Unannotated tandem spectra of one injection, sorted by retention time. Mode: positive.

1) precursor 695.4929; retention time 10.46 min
1) 559.518   999
2) 311.295   602
3) 560.518   350
4) 312.298   182
5) 559.419   69
6) 313.298   63
7) 561.521   47

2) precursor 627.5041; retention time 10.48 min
1) 559.516   999
2) 560.518   256
3) 561.520   110
4) 158.964   67
5) 281.290   67
6) 625.395   57
7) 184.039   50
8) 560.474   48
9) 561.477   44
10) 133.982   44
11) 282.282   42
12) 343.042   41
13) 197.016   41
14) 335.215   41

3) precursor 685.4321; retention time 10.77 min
1) 685.433   999
2) 359.031   208
3) 311.294   188
4) 299.065   111
5) 225.041   105
6) 239.080   104
7) 175.035   98
8) 297.281   98
9) 323.150   96
10) 167.059   83
11) 429.100   71
12) 303.180   70
13) 559.462   69
14) 355.066   65
15) 381.180   65
16) 114.093   64
17) 300.295   62
18) 385.154   62

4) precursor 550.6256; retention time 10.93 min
1) 550.623   999
2) 298.353   112
3) 226.948   72
4) 176.062   43
5) 321.128   42
6) 242.937   40
7) 162.021   38
8) 260.091   38
9) 267.281   38
10) 282.290   37
11) 291.157   37
12) 137.060   36
13) 184.143   33
14) 264.130   33
15) 249.935   31
16) 209.101   30
17) 341.142   30
18) 359.184   30

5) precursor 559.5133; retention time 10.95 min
1) 559.518   999
2) 158.965   108
3) 226.953   74
4) 259.121   44
5) 184.888   40
6) 133.090   38
7) 314.988   36
8) 231.093   34
9) 255.097   33
10) 420.038   33
11) 134.992   32
12) 132.098   31
13) 137.057   29
14) 220.960   29
15) 294.140   28
16) 181.122   28
17) 251.123   27
18) 357.247   27

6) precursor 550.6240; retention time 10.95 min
1) 550.629   999
2) 163.107   102
3) 296.304   100
4) 176.064   98
5) 310.317   81
6) 254.965   77
7) 158.961   69
8) 201.997   66
9) 282.279   66
10) 198.967   65
11) 270.991   62
12) 298.350   62
13) 269.064   61
14) 548.361   61
15) 193.081   54
16) 163.060   51
17) 196.999   50
18) 184.890   50

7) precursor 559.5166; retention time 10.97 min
1) 559.513   999
2) 104.106   44
3) 184.978   42
4) 307.154   42
5) 322.978   42
6) 233.148   38
7) 231.100   36
8) 176.064   36
9) 199.044   36
10) 185.072   35
11) 220.030   34
12) 279.109   34
13) 500.293   33
14) 303.072   32
15) 204.056   31
16) 271.109   31
17) 218.914   30
18) 338.261   30

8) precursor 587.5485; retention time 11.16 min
1) 587.548   999
2) 184.977   107
3) 519.245   105
4) 137.095   73
5) 324.072   68
6) 513.268   63
7) 209.095   62
8) 148.981   60
9) 325.168   60
10) 189.049   59
11) 245.111   58
12) 385.270   55
13) 585.551   55
14) 132.982   54
15) 205.047   54
16) 447.253   50
17) 162.046   49
18) 223.055   49

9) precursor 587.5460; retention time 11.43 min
1) 587.544   999
2) 158.966   35
3) 132.987   31
4) 275.010   26
5) 451.219   25
6) 132.088   21
7) 421.185   21
8) 450.995   21
9) 585.551   21
10) 337.050   20
11) 455.229   20
12) 176.070   19
13) 317.918   19
14) 257.108   19
15) 156.983   18
16) 139.110   18
17) 303.075   18
18) 192.048   18

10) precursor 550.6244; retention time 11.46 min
1) 550.626   999
2) 104.996   69
3) 176.070   69
4) 174.998   58
5) 117.959   51
6) 485.350   51
7) 125.098   50
8) 208.036   47
9) 214.010   47
10) 392.003   46
11) 156.988   46
12) 193.079   42
13) 466.977   42
14) 547.328   42
15) 359.210   41
16) 451.237   41
17) 317.934   39

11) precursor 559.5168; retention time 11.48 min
1) 559.517   999
2) 162.047   92
3) 209.082   59
4) 315.197   56
5) 515.341   56
6) 121.102   55
7) 244.096   53
8) 279.131   52
9) 287.071   48
10) 363.965   47
11) 123.081   44
12) 217.045   43
13) 201.086   42
14) 450.954   41
15) 191.051   41
16) 211.077   41
17) 399.138   41
18) 425.011   41

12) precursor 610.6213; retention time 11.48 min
1) 310.308   999
2) 282.275   825
3) 299.301   484
4) 281.292   360
5) 309.326   309
6) 327.339   290
7) 311.305   194
8) 283.280   154
9) 565.567   106
10) 328.342   91
11) 566.566   82
12) 312.310   59
13) 299.262   45

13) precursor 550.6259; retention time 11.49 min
1) 550.623   999
2) 334.059   87
3) 198.982   78
4) 296.283   61
5) 330.021   60
6) 249.104   58
7) 319.142   58
8) 327.022   55
9) 451.230   53
10) 399.064   53
11) 292.187   52
12) 278.168   51
13) 323.183   51
14) 330.404   51
15) 265.111   50
16) 347.867   50

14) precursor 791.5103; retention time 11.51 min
1) 587.550   999
2) 588.541   535
3) 158.962   320
4) 226.949   221
5) 589.567   79
6) 179.102   45
7) 588.410   42

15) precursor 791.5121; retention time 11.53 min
1) 587.550   999
2) 158.965   392
3) 588.545   212
4) 226.953   209
5) 589.553   81
6) 242.922   42

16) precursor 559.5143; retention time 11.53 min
1) 559.518   999
2) 148.985   67
3) 197.080   50
4) 227.028   49
5) 262.958   48
6) 557.504   47
7) 354.996   45
8) 322.027   45
9) 355.145   43
10) 285.074   41
11) 519.255   40

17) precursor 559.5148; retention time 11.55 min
1) 559.516   999
2) 196.975   82
3) 249.102   63
4) 425.072   63
5) 228.982   61
6) 184.979   60
7) 234.103   58
8) 129.996   55
9) 227.026   55
10) 160.051   53
11) 253.136   53
12) 251.144   51
13) 173.095   49
14) 224.077   49
15) 306.966   49
16) 309.167   48
17) 315.076   48

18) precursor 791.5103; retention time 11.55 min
1) 587.545   999
2) 588.552   403
3) 158.962   398
4) 226.950   360
5) 589.549   134
6) 227.956   79
7) 654.400   66
8) 383.191   59
9) 203.101   58
10) 241.114   56
11) 436.131   54
12) 207.127   51
13) 593.865   51
14) 621.084   50
15) 135.000   48
16) 238.045   47
17) 333.997   46
18) 191.040   45

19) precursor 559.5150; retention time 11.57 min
1) 559.515   999
2) 253.104   62
3) 219.992   59
4) 489.139   57
5) 388.140   53
6) 219.035   51
7) 272.997   51
8) 354.979   49
9) 382.179   46
10) 216.071   45
11) 299.941   45
12) 115.965   44
13) 330.843   44

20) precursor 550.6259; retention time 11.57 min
1) 550.626   999
2) 345.232   97
3) 176.070   75
4) 305.145   60
5) 221.981   57
6) 289.027   57
7) 365.114   56
8) 177.014   56
9) 182.020   53
10) 420.868   52
11) 191.063   50
12) 158.964   49
13) 455.275   48
14) 161.127   46
15) 236.164   45
16) 273.197   45
17) 298.336   45
18) 497.172   45

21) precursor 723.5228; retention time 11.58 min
1) 587.546   999
2) 588.552   414
3) 589.546   145
4) 685.432   121
5) 437.199   119
6) 162.999   118
7) 587.454   76
8) 245.047   66
9) 321.114   55
10) 486.080   53
11) 251.106   52
12) 499.266   52
13) 223.091   51
14) 219.021   50
15) 191.030   46
16) 215.000   46
17) 619.037   45
18) 306.884   44

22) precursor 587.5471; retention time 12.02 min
1) 587.546   999
2) 176.067   83
3) 203.024   50
4) 217.083   50
5) 170.032   47
6) 261.030   39
7) 188.978   38
8) 248.003   36
9) 439.178   36
10) 473.194   36
11) 184.880   35
12) 231.067   33
13) 269.001   33
14) 278.211   33
15) 558.019   33
16) 383.010   31
17) 273.122   31
18) 357.065   31

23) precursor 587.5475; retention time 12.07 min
1) 587.544   999
2) 148.981   83
3) 216.922   82
4) 176.068   46
5) 235.121   44
6) 184.889   42
7) 158.969   40
8) 111.068   38
9) 181.119   37
10) 209.078   37
11) 483.341   37
12) 226.955   35
13) 198.986   35
14) 181.086   34
15) 542.392   34
16) 210.068   32
17) 222.974   31

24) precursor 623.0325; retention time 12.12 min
1) 540.011   999
2) 623.027   648
3) 558.012   443
4) 477.985   335
5) 413.967   289
6) 415.971   280
7) 476.002   232
8) 393.970   212
9) 455.991   197
10) 289.936   136
11) 331.946   124
12) 541.007   111
13) 457.991   104
14) 353.956   100
15) 120.967   98
16) 620.427   98
17) 416.960   96
18) 352.943   88

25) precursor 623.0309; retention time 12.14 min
1) 540.004   999
2) 623.030   742
3) 558.015   518
4) 477.991   495
5) 455.989   324
6) 475.997   285
7) 415.974   274
8) 393.969   257
9) 541.008   197
10) 413.969   185
11) 331.951   124
12) 351.960   116
13) 478.973   94
14) 457.994   90
15) 353.956   78
16) 329.954   78
17) 245.935   77
18) 414.965   70

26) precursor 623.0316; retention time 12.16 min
1) 623.033   999
2) 540.004   778
3) 477.987   506
4) 558.016   353
5) 393.973   271
6) 475.995   199
7) 455.984   179
8) 541.005   160
9) 413.984   123
10) 331.958   123
11) 415.971   115
12) 289.944   107
13) 478.992   99
14) 291.938   96
15) 333.949   82
16) 351.957   81
17) 168.001   73
18) 247.932   73

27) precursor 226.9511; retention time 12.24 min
1) 184.206   999
2) 185.208   237
3) 148.085   212
4) 114.143   112
5) 100.113   110
6) 189.115   95
7) 170.066   94
8) 172.094   82
9) 196.091   75
10) 97.104   60
11) 98.095   60
12) 186.115   60
13) 139.961   57
14) 149.087   56
15) 134.069   55
16) 125.076   55
17) 142.990   54
18) 162.080   54

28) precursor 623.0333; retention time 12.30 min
1) 540.007   999
2) 623.031   922
3) 477.989   435
4) 558.016   279
5) 475.992   248
6) 393.968   231
7) 413.977   214
8) 455.986   194
9) 541.009   135
10) 415.967   132
11) 331.954   114
12) 289.941   68
13) 287.947   64
14) 457.982   61
15) 351.958   60
16) 395.968   53
17) 478.984   50
18) 373.967   49

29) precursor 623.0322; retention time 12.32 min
1) 540.004   999
2) 623.031   991
3) 558.014   395
4) 477.987   360
5) 393.970   265
6) 455.983   228
7) 475.991   195
8) 331.952   162
9) 413.976   129
10) 541.009   122
11) 415.971   119
12) 353.955   82
13) 457.984   77
14) 351.958   71
15) 395.966   70
16) 289.942   68
17) 478.988   60
18) 309.952   59

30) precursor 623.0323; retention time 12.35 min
1) 540.005   999
2) 623.031   962
3) 477.988   457
4) 558.018   355
5) 475.994   257
6) 393.969   233
7) 455.986   226
8) 415.972   164
9) 413.978   157
10) 331.954   117
11) 541.006   110
12) 457.985   78
13) 269.932   67
14) 289.945   66
15) 351.956   65
16) 291.938   62
17) 245.937   60
18) 292.924   54

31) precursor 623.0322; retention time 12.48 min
1) 540.006   999
2) 623.032   955
3) 477.990   396
4) 558.017   373
5) 393.969   257
6) 475.993   251
7) 455.987   221
8) 415.972   154
9) 413.976   148
10) 331.952   125
11) 541.009   113
12) 351.960   107
13) 457.984   84
14) 289.944   78
15) 395.969   58
16) 353.955   52
17) 291.934   51
18) 333.949   48

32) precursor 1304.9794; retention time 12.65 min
1) 701.964   999
2) 703.959   404
3) 1304.966   195
4) 683.950   183
5) 702.963   160
6) 711.952   92
7) 704.968   78
8) 684.952   52
9) 685.941   43

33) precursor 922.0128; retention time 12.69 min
1) 922.015   999
2) 282.884   111
3) 266.908   70
4) 622.042   57
5) 790.000   49
6) 644.019   45
7) 602.025   43
8) 301.144   35
9) 739.959   34
10) 811.981   32
11) 178.987   30
12) 319.934   29
13) 295.917   28
14) 762.832   28
15) 852.266   28
16) 677.999   27
17) 721.889   27
18) 889.761   26

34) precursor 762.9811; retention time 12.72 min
1) 677.970   999
2) 695.976   756
3) 721.955   707
4) 602.023   563
5) 739.970   549
6) 678.980   269
7) 722.951   260
8) 539.999   203
9) 455.987   191
10) 696.981   189
11) 622.035   172
12) 603.016   159
13) 582.025   156
14) 740.960   155
15) 598.002   151
16) 647.964   138
17) 666.969   126
18) 603.049   116

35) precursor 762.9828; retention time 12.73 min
1) 677.965   999
2) 695.979   871
3) 721.957   794
4) 602.016   707
5) 739.967   640
6) 540.011   469
7) 598.009   268
8) 678.964   232
9) 603.027   214
10) 647.944   161
11) 564.023   152
12) 629.943   149
13) 695.912   142
14) 675.979   127
15) 722.953   124
16) 544.019   117
17) 502.007   111
18) 719.955   111

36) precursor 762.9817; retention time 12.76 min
1) 677.963   999
2) 721.948   697
3) 602.026   691
4) 695.970   639
5) 739.963   517
6) 540.006   423
7) 502.013   234
8) 598.015   173
9) 678.961   169
10) 477.992   159
11) 693.961   142
12) 722.949   132
13) 647.966   127
14) 622.033   125
15) 705.983   111
16) 435.980   106
17) 603.024   106
18) 648.963   100

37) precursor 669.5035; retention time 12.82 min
1) 622.034   999
2) 623.032   211
3) 602.024   111
4) 540.005   63

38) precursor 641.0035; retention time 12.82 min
1) 602.020   999
2) 603.033   400
3) 478.768   172
4) 542.016   167
5) 349.887   154
6) 304.954   151
7) 539.182   148
8) 166.034   140
9) 516.790   140

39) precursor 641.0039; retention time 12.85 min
1) 602.026   999
2) 603.034   126
3) 622.030   123
4) 289.892   104
5) 623.031   102
6) 356.192   99
7) 421.276   91
8) 379.849   89
9) 417.271   82
10) 346.904   80
11) 454.686   80
12) 563.014   80
13) 282.877   78
14) 602.950   78
15) 601.951   77
16) 543.641   73
17) 308.948   71
18) 601.810   69

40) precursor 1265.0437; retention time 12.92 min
1) 644.008   999
2) 622.019   380
3) 645.021   220
4) 646.020   83
5) 995.086   68
6) 878.805   67
7) 865.624   63
8) 784.686   61
9) 586.607   59
10) 868.243   50

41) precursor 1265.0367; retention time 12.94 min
1) 644.010   999
2) 645.014   231
3) 622.027   173
4) 646.030   47
5) 623.794   45
6) 621.815   43
7) 751.123   43
8) 895.661   42
9) 900.827   42
10) 623.059   41

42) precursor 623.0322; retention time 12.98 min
1) 540.006   999
2) 623.032   862
3) 477.989   369
4) 558.016   320
5) 475.993   241
6) 393.969   239
7) 455.988   179
8) 413.977   141
9) 415.972   137
10) 541.008   126
11) 331.954   114
12) 351.960   87
13) 289.942   70
14) 457.983   65
15) 478.988   53
16) 269.937   48
17) 353.954   44
18) 333.949   44

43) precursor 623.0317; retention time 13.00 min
1) 540.006   999
2) 623.032   845
3) 477.988   404
4) 558.016   324
5) 475.993   256
6) 393.970   230
7) 455.986   203
8) 413.976   152
9) 415.972   138
10) 331.954   125
11) 541.008   115
12) 351.959   98
13) 289.942   72
14) 457.983   60
15) 478.985   55
16) 353.957   51
17) 290.928   51
18) 395.965   47

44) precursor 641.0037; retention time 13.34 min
1) 602.027   999
2) 641.012   125
3) 517.970   111
4) 603.028   109
5) 538.022   91
6) 637.973   73
7) 601.936   67
8) 540.013   64
9) 582.012   64
10) 340.863   60
11) 455.985   60
12) 508.761   54
13) 300.372   50
14) 354.120   47
15) 570.755   47
16) 287.957   46
17) 291.939   46
18) 617.981   46

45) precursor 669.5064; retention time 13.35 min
1) 622.028   999
2) 602.020   139
3) 623.037   125
4) 539.998   86
5) 641.004   67
6) 621.926   65
7) 603.026   54
8) 650.019   52
9) 212.929   46
10) 622.635   44
11) 389.966   41
12) 552.227   40

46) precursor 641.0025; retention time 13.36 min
1) 602.023   999
2) 582.017   71
3) 517.999   58
4) 603.016   55
5) 637.951   48

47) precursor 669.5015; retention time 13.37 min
1) 622.029   999
2) 623.032   386
3) 539.997   225
4) 602.027   221
5) 393.982   74
6) 416.866   66
7) 628.492   61
8) 624.004   60
9) 562.032   57
10) 572.805   56
11) 538.859   53
12) 604.116   49

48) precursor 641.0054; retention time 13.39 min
1) 602.022   999
2) 641.001   203
3) 603.027   178
4) 582.015   120
5) 601.890   110
6) 518.010   90
7) 562.015   88
8) 209.978   75
9) 540.007   72
10) 619.928   64
11) 556.652   58
12) 448.754   54
13) 371.963   49
14) 393.952   49
15) 445.834   49
16) 517.839   49
17) 558.021   49

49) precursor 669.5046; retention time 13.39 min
1) 622.032   999
2) 540.011   207
3) 602.017   164
4) 623.024   111
5) 603.024   83
6) 475.994   71
7) 455.981   65
8) 621.947   63
9) 477.985   59
10) 289.941   49
11) 459.979   48
12) 517.996   45
13) 582.016   45
14) 184.962   43
15) 269.941   43
16) 460.010   43
17) 518.031   43
18) 624.039   42

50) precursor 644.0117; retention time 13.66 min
1) 602.024   999
2) 644.008   367
3) 603.026   131
4) 517.993   128
5) 541.995   103
6) 562.005   103
7) 501.994   92
8) 601.962   75
9) 539.996   69
10) 640.984   68
11) 331.956   64
12) 617.956   62
13) 520.014   60
14) 460.164   59
15) 269.942   56
16) 291.947   55
17) 435.998   53
18) 599.962   53

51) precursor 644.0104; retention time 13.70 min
1) 602.024   999
2) 644.012   871
3) 455.980   141
4) 518.006   141
5) 540.008   117
6) 603.023   117
7) 622.029   93
8) 601.973   87
9) 619.486   77
10) 435.972   71
11) 539.013   68
12) 599.962   66
13) 477.985   65
14) 125.951   63
15) 637.993   63
16) 602.922   60
17) 619.965   60
18) 541.016   59

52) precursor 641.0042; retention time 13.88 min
1) 602.023   999
2) 641.007   231
3) 603.028   203
4) 601.933   135
5) 455.982   80
6) 539.987   79
7) 594.715   76
8) 538.020   70
9) 582.010   64
10) 413.986   60
11) 555.023   59
12) 236.918   58
13) 432.971   57
14) 184.976   52
15) 302.913   52
16) 416.039   52
17) 434.287   51
18) 517.971   48

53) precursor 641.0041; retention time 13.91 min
1) 602.023   999
2) 603.024   91
3) 540.003   82
4) 582.022   69
5) 640.999   69
6) 622.029   60
7) 601.944   50

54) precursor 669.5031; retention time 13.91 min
1) 622.026   999
2) 602.026   124
3) 623.053   116
4) 540.017   85
5) 440.963   40

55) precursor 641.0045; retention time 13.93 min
1) 602.021   999
2) 603.048   105
3) 603.013   101
4) 582.029   91
5) 517.989   77
6) 604.035   71
7) 455.991   64
8) 538.014   59
9) 601.923   59
10) 328.954   58
11) 233.826   54
12) 540.021   50
13) 518.023   46
14) 485.108   44
15) 185.957   43
16) 453.995   43

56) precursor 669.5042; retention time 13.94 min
1) 622.030   999
2) 623.039   126
3) 602.029   122
4) 558.014   61
5) 621.914   58
6) 406.960   49
7) 540.016   46
8) 608.998   42
9) 279.189   41
10) 348.960   41
11) 413.962   41

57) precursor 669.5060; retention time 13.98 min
1) 622.031   999
2) 623.031   257
3) 602.030   160
4) 621.959   122
5) 540.010   109
6) 477.987   83
7) 641.024   79
8) 582.033   77
9) 311.944   65
10) 332.935   61
11) 538.013   61
12) 389.866   58
13) 601.907   56
14) 639.473   55
15) 635.920   53
16) 353.979   51
17) 457.995   51
18) 214.044   50

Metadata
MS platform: Q Exactive
Run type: blank
Study: Coral Organelles
Keywords: Coral, non-targted metabolomics
Repository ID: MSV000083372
